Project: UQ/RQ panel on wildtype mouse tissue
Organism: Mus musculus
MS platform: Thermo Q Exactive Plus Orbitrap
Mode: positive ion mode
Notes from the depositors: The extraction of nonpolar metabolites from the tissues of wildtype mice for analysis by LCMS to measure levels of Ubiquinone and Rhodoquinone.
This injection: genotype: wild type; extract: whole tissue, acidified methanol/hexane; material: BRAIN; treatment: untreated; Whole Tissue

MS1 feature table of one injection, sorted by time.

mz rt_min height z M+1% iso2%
613.550 2.04 3.2e4 - - -
892.517 2.04 2.7e4 - - -
764.593 2.04 3.9e4 - - -
889.576 2.04 5.5e4 - - -
820.572 2.05 4.7e4 - - -
925.515 2.05 3.0e4 - - -
617.591 2.05 2.4e4 - - -
765.536 2.05 3.5e4 - - -
886.549 2.05 5.6e4 - - -
883.520 2.05 2.6e4 - - -
906.618 2.05 5.0e4 - - -
773.572 2.05 3.8e4 - - -
853.502 2.05 2.6e4 - - -
822.537 2.06 3.7e4 - - -
878.547 2.06 3.1e4 - - -
882.519 2.06 3.1e4 - - -
868.526 2.06 2.5e4 - - -
881.511 2.07 5.0e4 - - -
749.523 2.07 4.0e4 - - -
708.505 2.08 2.8e4 - - -
824.596 2.08 2.6e4 - - -
882.502 2.08 2.6e4 - - -
819.579 2.08 2.5e4 - - -
852.505 2.08 4.4e4 - - -
741.521 2.09 2.8e4 - - -
738.558 2.09 3.4e4 - - -
878.549 2.09 2.7e4 - - -
610.183 2.09 2.6e4 - - -
822.536 2.09 4.3e4 - - -
655.563 2.09 2.4e4 - - -
876.558 2.10 6.7e4 - - -
765.528 2.10 4.5e4 - - -
600.504 2.10 2.8e4 - - -
773.576 2.10 3.4e4 - - -
816.553 2.11 7.7e4 1 61 -
877.550 2.11 3.4e4 - - -
875.496 2.11 2.7e4 - - -
764.595 2.11 4.9e4 - - -
906.598 2.11 4.2e4 - - -
684.203 2.11 3.3e4 - - -
